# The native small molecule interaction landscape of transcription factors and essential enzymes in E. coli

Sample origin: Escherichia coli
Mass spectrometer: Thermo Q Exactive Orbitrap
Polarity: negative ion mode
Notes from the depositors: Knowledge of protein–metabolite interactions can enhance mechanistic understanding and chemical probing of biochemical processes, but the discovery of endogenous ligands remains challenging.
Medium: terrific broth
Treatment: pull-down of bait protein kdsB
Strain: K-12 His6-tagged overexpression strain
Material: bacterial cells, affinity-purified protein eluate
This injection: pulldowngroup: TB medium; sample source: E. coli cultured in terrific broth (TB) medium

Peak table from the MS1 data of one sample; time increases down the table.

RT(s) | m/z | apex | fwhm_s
34 | 180.841 | 1.7e4 | 46
34 | 121.031 | 1.0e4 | 15
36 | 151.951 | 1.0e4 | 12
36 | 239.165 | 1.0e4 | 15
36 | 121.069 | 8.9e3 | 24
37 | 161.912 | 4.7e4 | 36
37 | 116.894 | 1.5e4 | 45
37 | 255.087 | 9.6e3 | 12
38 | 242.212 | 1.3e4 | 27
38 | 267.160 | 1.2e4 | 19
38 | 145.040 | 1.1e4 | 23
38 | 134.023 | 1.1e4 | 30
38 | 148.039 | 1.1e4 | 27
38 | 285.270 | 1.0e4 | 14
40 | 216.853 | 6.5e4 | 36
40 | 147.044 | 1.1e4 | 44
40 | 186.084 | 1.1e4 | 24
40 | 175.075 | 8.5e3 | 17
41 | 217.853 | 1.6e4 | 33
41 | 156.074 | 8.5e3 | 9
42 | 119.052 | 1.1e4 | 27
43 | 245.102 | 9.7e3 | 10
43 | 311.295 | 9.4e3 | 12
45 | 146.992 | 1.8e4 | 24
45 | 204.912 | 1.1e4 | 10
45 | 440.859 | 1.1e4 | 15
45 | 157.068 | 1.0e4 | 19
46 | 131.045 | 1.1e4 | 9
46 | 168.102 | 1.1e4 | 15
47 | 138.909 | 1.1e4 | 15
47 | 166.983 | 9.7e3 | 14
47 | 231.005 | 9.1e3 | 10
47 | 277.144 | 8.8e3 | 8
49 | 298.247 | 1.1e4 | 24
49 | 130.094 | 1.1e4 | 12
49 | 251.128 | 1.1e4 | 8
49 | 405.286 | 1.1e4 | 5
49 | 201.131 | 1.1e4 | 24
49 | 151.987 | 9.6e3 | 6
49 | 426.836 | 9.1e3 | 12
50 | 241.976 | 3.9e4 | 13
50 | 296.919 | 1.2e4 | 12
50 | 178.079 | 9.4e3 | 10
52 | 208.934 | 9.7e4 | 9
55 | 247.082 | 1.4e5 | 6
55 | 309.119 | 1.3e5 | 6
55 | 323.134 | 1.2e5 | 7
55 | 249.061 | 1.2e5 | 5
55 | 265.093 | 1.1e5 | 5
55 | 217.035 | 1.1e5 | 5
55 | 243.051 | 1.1e5 | 5
55 | 353.145 | 1.0e5 | 6
55 | 261.061 | 1.0e5 | 5
55 | 275.078 | 9.8e4 | 5
55 | 263.077 | 8.9e4 | 5
55 | 257.066 | 8.7e4 | 5
55 | 281.087 | 8.5e4 | 5
55 | 355.161 | 8.5e4 | 6
55 | 173.008 | 8.3e4 | 5
55 | 120.995 | 8.1e4 | 5
55 | 295.103 | 7.7e4 | 5
55 | 242.066 | 7.2e4 | 7
55 | 138.055 | 6.5e4 | 7
55 | 214.071 | 4.1e4 | 5
56 | 331.116 | 1.4e5 | 5
56 | 229.071 | 1.3e5 | 7
56 | 188.030 | 1.3e5 | 5
56 | 158.992 | 1.3e5 | 5
56 | 196.024 | 1.2e5 | 5
56 | 128.034 | 1.2e5 | 9
56 | 114.018 | 1.1e5 | 9
56 | 124.039 | 1.1e5 | 7
56 | 139.998 | 1.0e5 | 5
56 | 105.018 | 1.0e5 | 6
56 | 119.975 | 1.0e5 | 5
56 | 185.008 | 9.5e4 | 5
56 | 157.013 | 9.4e4 | 6
56 | 210.040 | 9.1e4 | 5
56 | 199.024 | 8.8e4 | 5
56 | 229.035 | 7.3e4 | 5
56 | 201.052 | 6.9e4 | 5
56 | 209.008 | 6.3e4 | 5
56 | 172.060 | 5.3e4 | 6
57 | 157.049 | 1.4e5 | 11
57 | 230.103 | 1.4e5 | 6
57 | 199.060 | 1.3e5 | 7
57 | 169.050 | 1.3e5 | 7
57 | 261.098 | 1.2e5 | 5
57 | 278.995 | 1.1e5 | 5
57 | 149.951 | 1.1e5 | 6
57 | 182.081 | 1.1e5 | 6
57 | 167.034 | 1.1e5 | 6
57 | 244.119 | 9.6e4 | 5
57 | 241.071 | 9.5e4 | 6
57 | 183.065 | 9.4e4 | 7
57 | 257.103 | 9.3e4 | 6
57 | 181.013 | 9.0e4 | 6
57 | 269.078 | 8.9e4 | 5
57 | 160.035 | 8.8e4 | 5
57 | 169.013 | 8.7e4 | 5
57 | 166.050 | 8.6e4 | 6
57 | 138.859 | 8.5e4 | 5
57 | 227.055 | 8.4e4 | 6
57 | 183.029 | 7.7e4 | 6
57 | 367.161 | 6.8e4 | 6
57 | 140.034 | 6.1e4 | 7
59 | 293.124 | 1.4e5 | 9
59 | 243.123 | 1.4e5 | 7
59 | 245.103 | 1.3e5 | 7
59 | 111.007 | 1.3e5 | 10
59 | 209.045 | 1.2e5 | 6
59 | 248.973 | 1.1e5 | 7
59 | 275.114 | 1.1e5 | 7
59 | 217.107 | 1.1e5 | 7
59 | 243.087 | 1.1e5 | 6
59 | 369.176 | 1.1e5 | 7
59 | 159.102 | 1.1e5 | 7
59 | 139.002 | 1.1e5 | 6
59 | 289.129 | 1.0e5 | 7
59 | 213.076 | 1.0e5 | 9
59 | 201.112 | 9.9e4 | 8
59 | 210.076 | 9.8e4 | 5
59 | 241.997 | 9.3e4 | 7
59 | 182.045 | 9.0e4 | 6
59 | 229.107 | 8.7e4 | 6
59 | 273.098 | 8.1e4 | 6
59 | 153.018 | 7.7e4 | 7
59 | 226.986 | 7.5e4 | 10
59 | 215.128 | 7.1e4 | 6
59 | 196.097 | 7.1e4 | 5
59 | 197.081 | 7.0e4 | 7
59 | 287.113 | 6.0e4 | 7
60 | 130.086 | 1.1e5 | 11
60 | 317.160 | 9.6e4 | 6
60 | 273.134 | 9.4e4 | 7
61 | 243.160 | 1.3e5 | 6
61 | 223.798 | 1.2e5 | 5
61 | 335.171 | 1.0e5 | 6
61 | 115.919 | 1.0e5 | 8
61 | 160.896 | 9.8e4 | 6
64 | 323.941 | 1.2e5 | 9
66 | 466.910 | 1.3e5 | 7
66 | 164.977 | 1.2e5 | 15
67 | 962.704 | 1.3e5 | 5
67 | 337.920 | 1.3e5 | 12
68 | 773.401 | 1.1e5 | 10
71 | 165.076 | 1.4e5 | 40
71 | 125.898 | 1.1e5 | 6
73 | 482.830 | 1.2e5 | 21
73 | 119.052 | 1.1e5 | 21
73 | 221.102 | 1.1e5 | 26
73 | 449.860 | 8.4e4 | 9
73 | 288.887 | 8.3e4 | 11
74 | 323.882 | 1.2e5 | 13
74 | 860.702 | 1.2e5 | 6
74 | 373.884 | 1.1e5 | 14
74 | 189.942 | 1.1e5 | 17
74 | 230.927 | 1.1e5 | 19
75 | 132.899 | 1.0e5 | 15
75 | 257.930 | 7.8e4 | 12
75 | 199.954 | 7.6e4 | 18
76 | 135.065 | 1.2e5 | 62
76 | 166.039 | 8.9e4 | 25
76 | 267.123 | 6.6e4 | 17
76 | 111.019 | 6.2e4 | 113
76 | 161.117 | 6.1e4 | 23
76 | 186.938 | 6.0e4 | 19
77 | 403.887 | 6.1e4 | 9
79 | 125.899 | 1.2e5 | 7
79 | 131.070 | 8.5e4 | 329
79 | 343.879 | 5.2e4 | 7
80 | 350.838 | 4.8e4 | 20
80 | 167.037 | 4.2e4 | 24
80 | 173.117 | 4.0e4 | 72
81 | 198.936 | 1.4e5 | 28
81 | 159.102 | 4.6e4 | 379
83 | 116.070 | 4.1e4 | 41
83 | 156.954 | 3.6e4 | 20
83 | 189.039 | 3.1e4 | 27
83 | 207.952 | 2.9e4 | 9
84 | 133.049 | 9.5e4 | 37
84 | 284.867 | 9.4e4 | 38
84 | 125.898 | 8.3e4 | 20
84 | 390.831 | 5.6e4 | 24
84 | 248.973 | 4.2e4 | 29
84 | 223.118 | 3.3e4 | 22
84 | 138.909 | 2.8e4 | 38
86 | 247.082 | 3.0e4 | 14
88 | 178.902 | 1.2e5 | 48
88 | 244.874 | 9.9e4 | 42
89 | 163.039 | 4.2e4 | 381
89 | 119.024 | 3.9e4 | 368
89 | 118.941 | 3.5e4 | 21
89 | 130.058 | 2.5e4 | 312
91 | 214.108 | 1.4e5 | 17
91 | 125.899 | 1.1e5 | 11
91 | 147.029 | 7.4e4 | 33
91 | 245.102 | 5.4e4 | 21
91 | 185.044 | 5.3e4 | 21
91 | 219.087 | 5.2e4 | 23
91 | 275.113 | 3.4e4 | 15
91 | 171.019 | 3.0e4 | 345
91 | 229.071 | 2.9e4 | 15
91 | 214.832 | 2.7e4 | 7
91 | 242.220 | 2.6e4 | 110
91 | 228.087 | 2.4e4 | 10
91 | 255.087 | 2.0e4 | 14
92 | 136.961 | 5.5e4 | 46
92 | 289.129 | 4.3e4 | 22
92 | 122.031 | 3.3e4 | 45
92 | 137.034 | 2.5e4 | 281
92 | 235.118 | 2.3e4 | 14
93 | 277.129 | 9.5e4 | 29
93 | 217.071 | 4.7e4 | 21
93 | 261.134 | 3.7e4 | 15
93 | 287.113 | 2.1e4 | 9
94 | 170.081 | 1.2e5 | 20
94 | 198.040 | 6.7e4 | 16
94 | 212.834 | 2.9e4 | 7
94 | 273.097 | 2.7e4 | 18
94 | 169.848 | 2.2e4 | 5
94 | 230.103 | 1.8e4 | 5
94 | 139.002 | 1.7e4 | 9
96 | 168.029 | 3.7e4 | 16
97 | 126.091 | 4.5e4 | 25
98 | 152.034 | 4.2e4 | 32
98 | 259.118 | 4.1e4 | 27
98 | 150.055 | 1.8e4 | 9
98 | 215.164 | 1.5e4 | 16
99 | 234.932 | 2.0e4 | 49
99 | 1162.613 | 1.8e4 | 8
101 | 331.283 | 2.4e4 | 286
102 | 128.070 | 2.5e4 | 8
102 | 118.028 | 2.2e4 | 276
102 | 177.055 | 2.0e4 | 13
102 | 237.134 | 1.9e4 | 196
102 | 209.118 | 1.7e4 | 161
104 | 633.294 | 2.4e4 | 13
104 | 348.387 | 1.8e4 | 9
104 | 281.160 | 1.8e4 | 11
106 | 156.920 | 6.0e4 | 57
107 | 109.039 | 1.5e4 | 49
109 | 214.942 | 1.8e4 | 20
111 | 368.883 | 1.8e4 | 9
111 | 211.170 | 1.4e4 | 124
112 | 139.002 | 1.5e4 | 10
112 | 293.175 | 1.4e4 | 55
113 | 270.888 | 2.2e4 | 106
113 | 215.009 | 1.4e4 | 13
115 | 197.902 | 1.7e4 | 81
116 | 113.034 | 2.9e4 | 329
118 | 306.859 | 2.5e4 | 88
118 | 640.779 | 2.4e4 | 29
118 | 375.869 | 1.8e4 | 33
118 | 726.747 | 1.8e4 | 20
120 | 620.783 | 2.3e4 | 22
120 | 946.663 | 2.2e4 | 28
120 | 125.899 | 2.2e4 | 41
120 | 152.070 | 1.7e4 | 26
121 | 214.908 | 2.8e4 | 88
121 | 182.930 | 2.6e4 | 38
121 | 693.761 | 2.1e4 | 23
121 | 117.045 | 1.5e4 | 38
121 | 281.160 | 1.5e4 | 54
122 | 408.854 | 3.3e4 | 29
122 | 734.734 | 2.0e4 | 31
122 | 567.801 | 1.5e4 | 12
124 | 244.905 | 1.2e5 | 36
124 | 310.877 | 6.9e4 | 37
124 | 280.880 | 2.9e4 | 110
124 | 673.765 | 2.3e4 | 21
124 | 312.893 | 1.6e4 | 13
124 | 156.951 | 1.5e4 | 28
124 | 206.928 | 1.4e4 | 23
124 | 235.118 | 1.3e4 | 9
125 | 204.912 | 1.1e5 | 29
125 | 178.933 | 8.5e4 | 35
125 | 350.870 | 8.5e4 | 35
125 | 416.841 | 6.1e4 | 45
125 | 138.940 | 3.7e4 | 37
125 | 562.798 | 3.1e4 | 44
125 | 284.898 | 2.3e4 | 27
125 | 355.872 | 1.6e4 | 17
126 | 840.698 | 2.7e4 | 29
126 | 221.117 | 1.3e4 | 15
126 | 168.019 | 1.3e4 | 10
126 | 271.228 | 1.3e4 | 42
126 | 149.096 | 1.3e4 | 17
126 | 132.995 | 1.2e4 | 35
127 | 116.958 | 4.1e4 | 49
127 | 456.834 | 3.3e4 | 45
127 | 522.806 | 3.2e4 | 46
127 | 628.770 | 3.1e4 | 35
127 | 186.084 | 1.2e4 | 28
129 | 668.762 | 1.2e4 | 14
129 | 283.118 | 1.1e4 | 23
130 | 130.925 | 2.5e4 | 78
130 | 200.941 | 2.3e4 | 27
130 | 272.900 | 1.5e4 | 27
130 | 269.176 | 1.3e4 | 23
133 | 116.024 | 1.3e4 | 46
134 | 133.065 | 1.5e4 | 118
134 | 216.903 | 1.4e4 | 44
134 | 236.870 | 1.3e4 | 23
135 | 281.878 | 3.1e4 | 102
135 | 1381.968 | 1.3e4 | 87
136 | 192.925 | 2.0e4 | 74
136 | 160.948 | 1.9e4 | 29
136 | 242.883 | 1.6e4 | 60
136 | 270.215 | 1.4e4 | 74
136 | 109.941 | 1.3e4 | 14
136 | 131.045 | 1.0e4 | 14
139 | 146.081 | 3.2e4 | 337
139 | 123.055 | 1.1e4 | 12
140 | 168.029 | 1.2e4 | 18
141 | 558.781 | 1.5e4 | 56
141 | 186.121 | 1.1e4 | 14
141 | 144.044 | 9.7e3 | 14
143 | 132.065 | 1.3e4 | 64
143 | 196.024 | 1.0e4 | 13
143 | 191.019 | 8.8e3 | 6
144 | 492.809 | 1.5e4 | 51
144 | 250.144 | 1.4e4 | 88
144 | 145.040 | 1.4e4 | 47
144 | 355.340 | 1.3e4 | 85
144 | 193.107 | 1.1e4 | 17
145 | 240.887 | 3.8e4 | 77
145 | 321.870 | 1.9e4 | 82
145 | 320.872 | 1.4e4 | 74
145 | 269.176 | 1.3e4 | 27
145 | 120.080 | 1.1e4 | 42
147 | 215.905 | 3.6e4 | 87
147 | 151.987 | 1.5e4 | 17
147 | 493.806 | 1.2e4 | 23
147 | 134.024 | 1.1e4 | 24
148 | 386.845 | 2.0e4 | 91
148 | 221.118 | 1.3e4 | 18
148 | 148.039 | 1.1e4 | 9
148 | 107.049 | 1.1e4 | 31
148 | 283.228 | 1.1e4 | 6
149 | 193.923 | 1.9e4 | 77
150 | 186.157 | 1.1e4 | 19
150 | 251.128 | 1.1e4 | 41
150 | 426.837 | 1.1e4 | 15
152 | 134.046 | 1.4e4 | 15
152 | 167.107 | 1.4e4 | 99
152 | 201.149 | 1.4e4 | 108
152 | 135.080 | 1.2e4 | 23
153 | 200.894 | 1.9e4 | 86
153 | 179.107 | 1.1e4 | 22
154 | 270.812 | 4.6e4 | 245
154 | 178.071 | 4.3e4 | 69
154 | 224.077 | 2.6e4 | 100
154 | 121.069 | 1.1e4 | 27
156 | 118.050 | 2.6e4 | 100
156 | 223.097 | 1.3e4 | 86
158 | 143.914 | 1.3e4 | 46
158 | 197.987 | 1.0e4 | 21
158 | 131.045 | 9.9e3 | 13
159 | 109.941 | 1.3e4 | 23
159 | 157.013 | 1.2e4 | 9
161 | 149.933 | 1.8e4 | 56
161 | 137.891 | 1.3e4 | 26
162 | 346.852 | 2.1e4 | 109
162 | 109.039 | 1.2e4 | 6
162 | 191.070 | 1.0e4 | 14
163 | 141.029 | 1.4e4 | 104
163 | 134.922 | 1.4e4 | 51
163 | 147.044 | 1.1e4 | 24
166 | 214.189 | 1.3e4 | 46
166 | 193.107 | 1.2e4 | 8
166 | 156.951 | 9.2e3 | 12
167 | 215.009 | 1.8e4 | 88
167 | 210.040 | 1.1e4 | 13
167 | 236.173 | 9.9e3 | 12
168 | 159.083 | 1.3e4 | 38
168 | 149.096 | 1.2e4 | 32
168 | 313.165 | 1.0e4 | 10
170 | 144.029 | 1.1e4 | 8
170 | 186.157 | 1.1e4 | 5
171 | 125.899 | 1.9e4 | 8
171 | 116.042 | 1.8e4 | 104
171 | 127.014 | 1.7e4 | 129
171 | 149.080 | 1.2e4 | 40
171 | 179.107 | 1.1e4 | 6
171 | 387.842 | 1.0e4 | 27
171 | 134.060 | 9.9e3 | 14
172 | 286.002 | 1.7e4 | 51
172 | 452.817 | 1.6e4 | 71
172 | 247.170 | 1.3e4 | 29
174 | 168.910 | 1.3e4 | 47
174 | 127.002 | 1.2e4 | 49
174 | 269.103 | 1.0e4 | 15
175 | 297.959 | 1.6e4 | 106
175 | 298.247 | 1.1e4 | 12
176 | 109.028 | 1.6e4 | 90
176 | 283.118 | 1.3e4 | 26
177 | 153.029 | 9.9e3 | 10
179 | 269.078 | 2.4e4 | 28
179 | 161.081 | 9.5e3 | 17
